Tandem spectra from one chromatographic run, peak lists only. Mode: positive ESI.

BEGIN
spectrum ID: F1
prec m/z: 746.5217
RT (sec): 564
peak_mz	Intensity
117.0897	9999
447.2881	8476
175.1317	8290
505.3297	7260
389.2475	6318
621.4108	5429
563.3703	5312
233.1729	4606
679.4518	4375
157.1209	3257
186.1219	3120
157.1017	3061
331.2068	2959
737.4918	2898
184.0721	2851
115.0741	2663
313.1942	2213
99.0791	2145
506.3316	2097
680.4561	2014
448.2904	1866
564.3754	1858
390.2511	1802
371.2348	1748
108.0845	1727
622.4155	1520
503.3123	1391
291.2155	1371
END

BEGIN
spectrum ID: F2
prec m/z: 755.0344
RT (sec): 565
peak_mz	Intensity
117.0896	9999
184.0710	9159
447.2879	8700
505.3298	7494
175.1319	7328
563.3708	6972
389.2473	6342
621.4107	6142
233.1729	5449
679.4523	5429
186.1234	4995
737.4930	4602
157.1029	4121
157.1203	3693
331.2050	3479
564.3712	2325
313.1972	2323
506.3293	2286
115.0734	2092
680.4551	2031
448.2917	2004
99.0794	1806
215.1432	1767
244.1639	1759
371.2371	1611
429.2812	1572
291.2159	1492
622.4139	1449
END

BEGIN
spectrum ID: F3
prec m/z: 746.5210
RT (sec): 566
peak_mz	Intensity
117.0895	9999
447.2893	7782
175.1313	7709
389.2469	6982
505.3295	6591
563.3702	5429
621.4119	4804
679.4528	4121
233.1730	4023
737.4955	3676
115.0739	3444
157.1214	3154
186.1226	2983
157.1016	2690
331.2054	2492
108.0853	2215
99.0792	2032
313.1944	2005
506.3306	1935
184.0723	1871
564.3759	1732
448.2909	1709
622.4140	1675
738.4967	1651
680.4571	1535
371.2375	1437
390.2477	1385
503.3130	1313
END

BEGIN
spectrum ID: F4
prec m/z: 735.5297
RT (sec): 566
peak_mz	Intensity
184.0716	9999
108.0848	4724
117.0894	4338
175.1316	4174
115.0746	2181
157.1208	2110
87.0437	2103
137.1053	1760
233.1729	1678
99.0793	1511
185.0748	1114
166.1265	702
101.0958	481
291.2134	392
79.0638	391
118.0918	390
367.2645	366
309.2219	349
732.4842	334
204.1532	303
159.1371	298
176.1327	296
124.9987	295
234.1772	273
732.6075	237
425.3074	234
186.0751	230
97.0639	223
END

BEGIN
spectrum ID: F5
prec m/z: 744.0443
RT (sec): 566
peak_mz	Intensity
117.0896	9999
447.2881	8705
175.1314	7968
505.3298	6782
389.2463	6640
563.3712	6586
621.4114	6332
679.4507	4716
233.1729	4477
115.0736	3764
737.4915	3715
157.1208	3696
157.1029	2881
331.2050	2756
313.1960	2386
186.1226	2373
448.2923	1918
99.0794	1738
371.2365	1665
738.4995	1622
622.4137	1618
680.4570	1473
445.2722	1459
564.3716	1452
184.0707	1410
291.2141	1372
390.2496	1339
506.3329	1338
END

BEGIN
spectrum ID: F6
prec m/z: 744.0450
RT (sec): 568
peak_mz	Intensity
117.0901	9999
175.1314	8988
447.2877	8710
389.2472	8310
563.3704	6884
505.3289	6752
621.4109	6474
679.4551	4946
233.1726	4938
115.0746	4538
737.4933	3281
157.1022	3105
331.2057	3037
313.1955	2763
157.1194	2575
184.0711	2536
99.0793	2512
186.1228	2459
506.3322	2024
387.2314	1838
738.4986	1789
371.2365	1753
108.0851	1557
564.3723	1527
622.4122	1525
680.4573	1433
561.3518	1380
503.3132	1337
END

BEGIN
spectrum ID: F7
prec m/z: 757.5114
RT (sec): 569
peak_mz	Intensity
757.5115	9999
184.0711	727
505.3282	395
447.2892	373
117.0905	367
563.3712	367
389.2464	278
621.4118	257
175.1316	247
679.4500	208
157.1009	207
186.1228	192
737.4931	189
331.2045	140
680.4526	138
115.0731	134
313.1936	130
506.3309	113
157.1194	102
233.1724	100
390.2494	98
215.1427	95
448.2914	88
564.3707	83
99.0799	80
371.2372	79
738.4963	78
81.0302	75
END

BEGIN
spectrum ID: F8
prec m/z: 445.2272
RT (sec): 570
peak_mz	Intensity
443.3298	9999
445.2248	3408
389.1628	1816
333.1061	913
259.0316	875
179.0650	808
315.0888	679
233.0708	488
287.1014	373
END

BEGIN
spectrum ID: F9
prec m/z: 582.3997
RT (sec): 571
peak_mz	Intensity
582.3976	9999
173.1529	228
268.2935	196
267.1497	161
337.1017	145
284.2872	142
580.6730	135
564.5711	134
298.3015	131
286.3092	119
115.1112	118
371.2419	115
558.0118	112
312.3233	110
END

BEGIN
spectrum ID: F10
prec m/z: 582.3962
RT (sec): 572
peak_mz	Intensity
582.3972	9999
173.1513	281
564.5731	235
580.6667	148
267.1543	144
284.2892	142
337.1024	133
338.1047	121
240.2631	119
END

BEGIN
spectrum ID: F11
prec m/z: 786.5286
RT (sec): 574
peak_mz	Intensity
786.5311	9999
184.0713	1559
505.3293	516
447.2892	471
117.0902	470
563.3663	417
175.1305	370
389.2458	363
233.1735	310
679.4518	294
186.1230	284
157.1018	282
331.2068	253
621.4075	244
737.4907	231
185.0749	195
622.4128	152
215.1452	138
448.2909	134
313.1954	129
99.0799	127
390.2510	127
506.3287	122
564.3685	115
680.4490	112
783.5606	111
115.0732	105
371.2393	101
END

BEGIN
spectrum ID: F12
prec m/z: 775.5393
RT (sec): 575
peak_mz	Intensity
117.0895	9999
175.1312	9008
505.3282	7065
447.2854	6332
563.3680	6288
389.2469	5829
184.0716	5224
621.4081	5068
233.1724	4523
679.4520	4304
737.4878	4231
157.1194	3642
186.1220	3598
313.1932	2839
157.1033	2822
331.2016	2690
115.0738	2561
291.2128	2282
371.2361	2126
564.3729	2044
680.4536	2037
506.3315	1988
108.0837	1985
99.0784	1832
622.4158	1828
448.2900	1777
738.4947	1717
390.2497	1446
END

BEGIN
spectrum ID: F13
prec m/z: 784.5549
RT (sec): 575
peak_mz	Intensity
184.0713	9999
505.3299	1681
447.2848	1556
175.1314	1539
117.0891	1438
563.3679	1409
621.4113	1332
389.2467	1213
679.4528	1115
186.1225	1040
782.5588	752
233.1727	718
737.4955	687
157.1195	679
99.0790	669
157.1031	655
781.1766	619
781.5088	573
780.8344	569
115.0736	524
185.0733	518
622.4115	518
331.2063	499
680.4561	472
313.1935	470
564.3713	444
448.2935	393
215.1435	375
END

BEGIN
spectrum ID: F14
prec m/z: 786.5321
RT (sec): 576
peak_mz	Intensity
786.5312	9999
184.0712	992
447.2867	447
117.0898	431
389.2465	394
505.3289	391
563.3686	384
621.4090	340
175.1314	322
679.4489	316
186.1220	292
737.4915	238
157.1016	216
233.1706	187
215.1420	145
331.2067	142
622.4171	142
157.1198	141
313.1955	131
185.0744	124
564.3731	123
680.4489	110
99.0779	107
448.2920	106
738.4985	104
506.3304	95
115.0741	94
371.2363	83
END

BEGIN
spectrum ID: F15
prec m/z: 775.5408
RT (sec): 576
peak_mz	Intensity
117.0896	9999
175.1306	9164
447.2880	8031
505.3276	7192
389.2455	6201
563.3690	5869
621.4106	5146
233.1716	5131
679.4514	4702
157.1209	3576
737.4907	3486
186.1221	3423
115.0740	3134
157.1012	2842
331.2049	2529
313.1964	2217
99.0787	2171
184.0711	2081
448.2881	2023
506.3338	1866
622.4127	1750
680.4553	1621
390.2502	1566
215.1433	1557
564.3719	1545
371.2358	1516
108.0835	1439
291.2119	1416
END

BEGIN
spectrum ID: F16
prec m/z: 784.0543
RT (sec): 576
peak_mz	Intensity
184.0715	9999
117.0888	2374
505.3271	2049
447.2877	1948
175.1304	1893
389.2459	1577
563.3693	1554
621.4091	1324
186.1221	1322
737.4908	1217
679.4503	1135
233.1730	1080
157.1199	931
157.1023	886
781.1745	862
215.1435	817
780.8361	759
115.0734	731
331.2068	612
313.1942	545
622.4140	505
564.3743	493
506.3317	482
738.4990	482
781.5112	482
448.2905	476
99.0788	463
185.0746	458
END

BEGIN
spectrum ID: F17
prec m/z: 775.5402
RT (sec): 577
peak_mz	Intensity
117.0894	9999
175.1305	7387
447.2876	7367
505.3292	6552
389.2462	6518
563.3696	5507
621.4088	4421
679.4513	3960
233.1731	3686
115.0737	3398
737.4940	3305
157.1205	3291
99.0790	2905
186.1219	2646
157.1017	2510
331.2054	2436
313.1939	2134
448.2911	2010
564.3723	1961
371.2354	1723
738.4936	1659
108.0848	1590
506.3295	1490
503.3135	1472
680.4535	1400
622.4101	1297
291.2140	1199
390.2490	1147
END

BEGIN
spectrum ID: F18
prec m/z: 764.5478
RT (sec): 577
peak_mz	Intensity
117.0894	9999
175.1311	9608
108.0844	8554
115.0742	6303
157.1208	6152
233.1707	4755
137.1054	4499
87.0432	4087
184.0710	3864
99.0791	3142
166.1264	2563
291.2133	1806
367.2639	1700
101.0951	1286
159.1359	1186
176.1355	1111
425.3082	1071
309.2234	956
215.1633	884
118.0917	832
234.1737	811
173.1156	799
158.1232	769
79.0646	757
204.1513	748
133.0877	614
97.0643	602
483.3444	481
END

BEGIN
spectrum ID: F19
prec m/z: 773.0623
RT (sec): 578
peak_mz	Intensity
117.0894	9999
447.2870	9130
175.1311	8935
389.2462	8359
505.3272	7953
563.3696	6996
621.4114	6933
679.4504	5976
233.1722	4802
157.1200	4668
115.0737	4030
157.1028	3994
737.4935	3737
186.1219	3571
313.1944	3193
331.2059	3130
99.0787	2766
448.2904	1872
564.3699	1860
680.4554	1844
622.4130	1794
390.2495	1642
291.2129	1586
445.2696	1577
506.3313	1494
371.2349	1412
738.5004	1393
255.1538	1344
END

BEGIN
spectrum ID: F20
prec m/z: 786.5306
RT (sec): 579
peak_mz	Intensity
786.5301	9999
184.0710	843
447.2874	433
563.3680	432
505.3286	411
621.4098	379
389.2458	370
117.0895	360
679.4481	318
186.1218	314
175.1316	287
737.4894	265
233.1723	185
157.1017	183
564.3727	147
506.3301	142
157.1199	138
331.2043	135
622.4154	125
99.0787	121
680.4526	121
738.4955	118
215.1421	111
313.1950	103
185.0736	102
448.2925	89
371.2376	87
115.0725	84
END

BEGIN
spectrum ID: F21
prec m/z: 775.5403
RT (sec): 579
peak_mz	Intensity
117.0891	9999
447.2869	9389
175.1308	8827
505.3266	8427
389.2455	8354
563.3670	6850
621.4087	6127
679.4496	5483
233.1726	4843
157.1202	4646
737.4920	4006
115.0734	3833
186.1212	3554
157.1015	3393
99.0784	2932
331.2042	2900
313.1941	2866
622.4133	2690
506.3323	2580
448.2903	2370
108.0841	2192
680.4523	1943
564.3700	1925
291.2131	1719
738.4972	1603
371.2361	1557
445.2708	1549
390.2491	1546
END

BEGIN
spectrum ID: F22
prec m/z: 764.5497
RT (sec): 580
peak_mz	Intensity
117.0893	9999
175.1310	9125
108.0845	7983
157.1199	5712
115.0737	5463
233.1714	4970
87.0426	4711
184.0719	3828
137.1043	3816
99.0791	3610
166.1270	2239
291.2133	1518
101.0942	1112
79.0643	1043
309.2228	1020
367.2632	975
195.1452	874
204.1534	823
173.1155	774
176.1332	737
349.2568	696
97.0630	685
158.1239	676
251.1832	659
133.0839	608
159.1369	582
116.0757	559
231.1580	507
END

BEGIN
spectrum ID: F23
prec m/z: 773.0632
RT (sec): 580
peak_mz	Intensity
117.0892	9999
447.2867	8456
505.3264	8373
175.1311	8295
389.2464	8051
563.3682	6908
621.4094	6157
679.4493	4729
157.1203	4585
233.1724	4265
737.4900	4184
115.0732	3862
157.1018	3291
186.1216	3073
99.0794	2954
331.2045	2861
313.1936	2151
445.2719	1996
622.4155	1970
506.3290	1949
448.2902	1944
184.0715	1932
371.2338	1864
503.3133	1811
680.4526	1780
738.4949	1756
87.0429	1647
561.3505	1603
END

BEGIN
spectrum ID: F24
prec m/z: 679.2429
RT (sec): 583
peak_mz	Intensity
365.1310	9999
337.1013	4448
366.1345	2033
338.1030	915
367.1348	271
END

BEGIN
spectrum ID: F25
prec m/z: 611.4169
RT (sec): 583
peak_mz	Intensity
611.4167	9999
609.3296	512
594.5698	348
266.2788	203
173.1509	167
115.1091	160
284.2946	124
595.5878	104
365.1346	92
END

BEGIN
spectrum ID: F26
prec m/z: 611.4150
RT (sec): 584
peak_mz	Intensity
611.4158	9999
609.3336	471
173.1520	398
267.1530	209
231.1948	140
594.5699	114
337.1039	108
175.1317	94
174.1548	90
369.2532	90
266.2931	87
117.0895	86
284.2881	86
END

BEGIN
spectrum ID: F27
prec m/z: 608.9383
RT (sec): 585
peak_mz	Intensity
266.2820	9999
173.1508	3894
340.3504	3625
588.5936	2964
115.1113	2405
117.0896	2125
284.2921	1769
267.2835	1680
594.5806	1640
99.0807	1387
341.3542	1005
262.2567	980
554.3481	980
END

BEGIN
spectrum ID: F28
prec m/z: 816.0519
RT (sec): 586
peak_mz	Intensity
816.0526	9999
447.2873	692
389.2451	608
621.4103	594
505.3271	540
186.1214	495
175.1315	476
563.3696	470
117.0895	451
737.4925	337
679.4467	335
157.1008	307
233.1734	272
814.5436	266
99.0788	250
622.4134	250
795.5336	235
680.4514	226
157.1189	215
564.3747	193
448.2878	183
215.1440	180
331.2060	177
738.4905	173
506.3310	155
313.1969	143
184.0694	142
273.1840	137
END

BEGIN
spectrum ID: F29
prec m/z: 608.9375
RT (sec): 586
peak_mz	Intensity
266.2815	9999
284.2906	3637
340.3536	3010
588.6052	2905
267.2826	2788
589.6003	2146
117.0900	2107
173.1516	1963
606.6183	1846
87.0446	1597
264.2642	1413
99.0799	1269
365.1296	1204
606.3887	1125
175.1290	1008
END

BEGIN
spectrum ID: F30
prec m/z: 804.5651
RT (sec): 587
peak_mz	Intensity
117.0899	9999
175.1320	8246
447.2891	8105
505.3322	6157
563.3700	5986
621.4155	5546
389.2475	5449
233.1729	5058
679.4526	4936
737.4970	4189
157.1200	4030
186.1232	3540
115.0742	3203
99.0797	2871
795.5421	2624
331.2072	2390
313.1961	2112
680.4582	1972
506.3371	1932
622.4167	1915
564.3757	1805
184.0736	1797
108.0861	1637
448.2903	1424
738.4982	1410
800.8583	1387
87.0427	1310
561.3616	1294
END

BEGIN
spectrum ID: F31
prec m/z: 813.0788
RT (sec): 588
peak_mz	Intensity
117.0903	9999
447.2906	8476
175.1320	7240
621.4133	7050
563.3740	6542
505.3309	6205
389.2495	6025
233.1743	4797
679.4532	4729
737.4951	4318
157.1202	3838
186.1240	3786
157.1032	3632
795.5381	3274
680.4617	2678
215.1444	2268
506.3331	2182
99.0800	2134
115.0742	2066
738.4991	2048
622.4170	1932
331.2088	1905
564.3745	1813
796.5452	1704
390.2523	1689
291.2151	1615
313.1950	1582
503.3196	1459
END

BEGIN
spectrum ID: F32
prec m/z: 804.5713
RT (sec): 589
peak_mz	Intensity
117.0914	9999
175.1338	9818
447.2927	9350
389.2515	7851
505.3345	7026
563.3752	6811
233.1751	6269
621.4169	5678
679.4612	5644
157.1222	5205
115.0752	5126
737.5021	4694
157.1047	4033
99.0807	3713
186.1251	3598
795.5422	3493
448.2986	2915
680.4649	2912
331.2095	2863
622.4219	2466
313.1990	2444
108.0862	2418
564.3804	2210
390.2568	2019
506.3407	2013
738.5043	1940
291.2182	1780
371.2423	1755
END

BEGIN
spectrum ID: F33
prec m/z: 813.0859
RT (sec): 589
peak_mz	Intensity
117.0910	9999
505.3350	9403
175.1338	9320
447.2940	9306
563.3759	8100
389.2513	7792
679.4590	7441
621.4199	7148
737.5035	6728
157.1039	4458
186.1243	4257
233.1750	4099
795.5475	4018
157.1223	3466
680.4632	3347
564.3787	3320
622.4227	3066
215.1471	2668
313.1993	2661
506.3339	2553
244.1673	2474
99.0803	2412
448.2976	2383
796.5480	2383
738.5030	2303
331.2096	2268
115.0749	2167
273.1890	1987
END

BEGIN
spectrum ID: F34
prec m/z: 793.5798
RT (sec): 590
peak_mz	Intensity
117.0910	9999
175.1334	7392
108.0865	7338
157.1223	4899
115.0756	4643
233.1760	3764
99.0803	3403
87.0441	3003
137.1069	2705
166.1283	1566
291.2188	1289
367.2714	1116
184.0726	1088
251.1880	889
176.1375	854
118.0952	806
425.3108	740
101.0965	735
173.1180	690
309.2279	667
79.0654	607
231.1605	592
158.1262	582
195.1513	539
97.0633	516
349.2581	506
234.1799	438
159.1378	436
END

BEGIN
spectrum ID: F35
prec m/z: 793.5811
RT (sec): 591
peak_mz	Intensity
117.0909	9999
175.1338	9115
108.0864	7978
157.1234	4257
233.1747	3979
115.0748	3886
137.1075	3881
87.0441	3557
99.0809	2719
291.2166	1954
166.1284	1787
367.2695	1565
425.3133	1211
118.0938	925
309.2282	810
159.1389	798
173.1186	774
204.1566	738
176.1384	707
101.0963	693
195.1504	662
97.0642	638
116.0789	607
251.1877	597
231.1594	518
426.3187	516
234.1784	468
59.0502	396
END

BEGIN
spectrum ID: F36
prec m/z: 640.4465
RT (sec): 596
peak_mz	Intensity
640.4453	9999
264.2689	357
278.2861	343
173.1548	307
265.2738	292
283.2708	268
337.1063	214
282.2800	180
279.2898	172
115.1107	155
87.0435	113
325.1941	104
637.9246	103
619.6108	96
284.2675	89
231.1999	85
268.2656	85
174.1547	83
429.2825	82
637.5443	81
297.3034	80
END

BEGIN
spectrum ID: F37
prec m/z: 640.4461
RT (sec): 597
peak_mz	Intensity
640.4470	9999
264.2706	793
265.2723	576
283.2635	356
173.1532	329
278.2864	249
115.1111	184
252.2703	159
117.0911	127
637.4020	124
282.2765	114
174.1586	101
250.2497	96
231.1990	94
369.2664	93
637.5348	89
619.6278	86
266.2766	85
497.3174	83
338.1118	81
115.0745	77
638.4192	76
END

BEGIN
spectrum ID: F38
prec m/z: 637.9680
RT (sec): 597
peak_mz	Intensity
264.2691	9999
278.2861	2873
173.1553	2556
265.2714	2173
282.2794	1672
115.1113	1415
283.2647	1318
252.2666	1189
279.2866	1059
618.6203	893
600.6107	887
296.2966	877
117.0923	673
337.1064	602
185.1357	592
175.1331	586
250.2559	586
622.4077	576
619.6257	495
133.0857	479
634.4230	473
635.0907	436
174.1580	430
231.1948	409
END

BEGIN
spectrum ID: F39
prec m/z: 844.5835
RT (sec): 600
peak_mz	Intensity
844.5831	9999
447.2931	684
563.3774	618
621.4184	607
505.3353	568
175.1344	532
679.4581	520
389.2515	497
117.0916	460
737.5014	427
186.1255	401
795.5425	339
157.1217	325
157.1057	300
331.2152	253
448.2980	212
233.1733	207
622.4188	175
313.1991	171
215.1459	158
680.4670	155
99.0816	150
738.5086	148
796.5486	145
506.3372	138
115.0750	136
564.3815	126
244.1660	119
END

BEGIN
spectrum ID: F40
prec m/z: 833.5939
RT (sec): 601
peak_mz	Intensity
117.0906	9999
175.1335	8510
505.3324	7114
447.2934	6689
389.2514	5947
621.4201	5410
563.3773	5058
679.4614	5009
233.1754	4965
157.1217	4772
115.0751	4523
737.5026	4484
186.1254	4174
795.5432	3230
99.0804	3208
331.2094	2842
157.1042	2268
680.4664	2192
448.2968	2179
622.4225	1996
313.1994	1911
738.5101	1892
108.0860	1888
503.3213	1815
371.2412	1712
87.0447	1676
564.3764	1509
506.3367	1456
END

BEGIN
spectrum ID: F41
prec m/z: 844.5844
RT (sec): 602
peak_mz	Intensity
844.5836	9999
447.2937	695
563.3775	625
505.3341	571
679.4594	570
389.2513	545
621.4183	503
117.0907	437
737.5006	407
175.1339	386
795.5455	335
186.1248	330
157.1052	312
233.1764	267
99.0802	241
215.1457	227
680.4610	223
157.1205	219
313.1989	210
622.4181	189
564.3828	175
331.2122	173
244.1671	166
115.0760	162
796.5479	159
738.5075	157
273.1884	138
448.2962	137
END

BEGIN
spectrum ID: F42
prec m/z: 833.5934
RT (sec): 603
peak_mz	Intensity
117.0903	9999
175.1338	9369
505.3359	8163
447.2935	7626
389.2520	7260
563.3758	6484
621.4188	6362
679.4591	5497
233.1750	5463
737.5035	4831
157.1224	4655
115.0751	4370
157.1038	3945
186.1246	3772
795.5471	3166
99.0801	2876
331.2103	2732
313.1996	2536
108.0860	2459
622.4210	2226
448.2982	2185
215.1461	2086
87.0445	2069
738.5070	2053
506.3347	1883
564.3823	1809
176.1372	1695
680.4651	1665
END

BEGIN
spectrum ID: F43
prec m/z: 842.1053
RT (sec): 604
peak_mz	Intensity
117.0912	9999
447.2949	9638
679.4610	9452
175.1337	9281
389.2522	9164
563.3753	8476
621.4175	7695
505.3358	7109
186.1247	6855
737.4997	5703
157.1034	5654
157.1229	5434
795.5464	5434
233.1760	4865
622.4209	3527
506.3375	3154
99.0795	3091
564.3806	2912
680.4661	2903
273.1890	2866
115.0753	2761
331.2123	2678
738.5068	2549
215.1459	2450
291.2161	2317
448.3008	2159
244.1680	2146
313.2006	2092
END

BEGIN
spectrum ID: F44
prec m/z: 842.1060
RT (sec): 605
peak_mz	Intensity
117.0912	9999
505.3338	9433
621.4174	8847
563.3755	8373
679.4612	8173
175.1325	8153
447.2943	7602
389.2515	6415
186.1242	5795
737.5007	5712
233.1751	5556
157.1039	5165
795.5409	4755
157.1219	4653
215.1473	3928
99.0806	3718
622.4244	3235
115.0754	3203
244.1665	3059
331.2134	2988
564.3773	2895
680.4592	2873
796.5533	2776
313.1999	2561
506.3379	2359
87.0438	2154
273.1890	2057
448.2989	1887
END

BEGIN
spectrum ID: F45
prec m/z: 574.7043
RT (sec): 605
peak_mz	Intensity
571.3873	9999
174.0724	5517
571.7263	4328
209.0317	4284
249.0606	3606
264.2708	3452
447.2928	3369
247.0475	3139
307.1050	2895
365.1437	2500
563.3763	2442
571.0609	2008
505.3338	2001
251.0588	1854
423.1920	1726
207.0174	1694
232.1127	1694
337.1058	1643
261.1356	1566
481.2368	1548
203.0916	1503
572.0531	1496
305.0916	1471
389.2483	1368
175.0704	1349
347.1386	1317
539.2660	1291
309.0975	1266
END

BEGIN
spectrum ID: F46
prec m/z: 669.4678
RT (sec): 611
peak_mz	Intensity
669.4673	9999
173.1539	370
115.0747	348
505.3309	323
115.1115	276
117.0898	276
313.1983	251
447.2945	251
175.1346	248
157.1230	234
108.0863	232
END

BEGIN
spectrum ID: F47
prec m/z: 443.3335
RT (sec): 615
peak_mz	Intensity
443.3345	9999
179.0679	1235
389.1723	1022
315.1012	688
441.3128	563
259.0350	487
287.1011	354
END

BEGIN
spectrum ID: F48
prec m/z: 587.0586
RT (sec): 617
peak_mz	Intensity
232.1151	9999
174.0727	9691
203.0941	8134
261.1346	6371
447.2934	5668
262.1331	4126
175.0707	3921
204.0916	3862
249.0630	3337
505.3355	3278
155.0778	3208
307.1069	2944
438.2866	2768
233.1094	2741
389.2491	2683
117.0922	2639
247.0445	2375
251.0616	2114
563.3838	2026
99.0803	1982
367.1422	1924
438.7916	1924
331.2110	1880
539.2683	1822
290.1564	1793
448.2940	1778
305.0925	1734
482.2292	1705
END

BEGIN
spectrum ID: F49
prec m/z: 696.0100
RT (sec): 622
peak_mz	Intensity
173.1530	9999
115.1111	7768
117.0916	6513
461.2982	4250
389.2481	3901
694.2053	3032
99.0812	2683
115.0778	2683
END

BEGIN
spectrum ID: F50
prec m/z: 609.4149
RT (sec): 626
peak_mz	Intensity
609.4137	9999
447.2956	980
174.0718	782
232.1142	665
563.3747	656
389.2496	649
203.0946	565
249.0614	549
505.3331	500
117.0896	479
438.2890	472
99.0810	447
155.0796	374
175.0703	356
209.0307	354
481.2277	348
175.1347	319
380.2467	317
261.1354	315
290.1571	305
331.2125	302
115.0750	295
371.2429	294
365.1449	284
307.1054	280
204.0900	272
409.2693	260
313.1996	255
END

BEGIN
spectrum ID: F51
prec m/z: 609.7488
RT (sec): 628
peak_mz	Intensity
609.7488	9999
203.0945	967
174.0724	887
249.0627	864
447.2942	859
563.3789	699
505.3335	683
389.2500	638
261.1370	516
232.1149	507
175.1342	459
233.1130	452
155.0797	424
365.1470	405
247.0480	395
209.0320	393
251.0579	387
423.1905	386
117.0907	369
175.0695	346
438.2877	345
371.2433	334
99.0801	330
307.1057	325
409.2665	322
539.2740	321
204.0918	306
467.3112	301
END

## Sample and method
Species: Homo sapiens
MS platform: maXis
Preparation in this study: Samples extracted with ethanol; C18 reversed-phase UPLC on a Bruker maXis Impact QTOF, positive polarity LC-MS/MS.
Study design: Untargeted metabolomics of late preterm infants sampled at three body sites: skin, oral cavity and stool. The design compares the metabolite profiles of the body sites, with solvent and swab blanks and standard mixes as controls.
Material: feces
Clinical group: healthy late preterm infant
Method: C18 RP-UPLC maXis Impact positive mode
Tags: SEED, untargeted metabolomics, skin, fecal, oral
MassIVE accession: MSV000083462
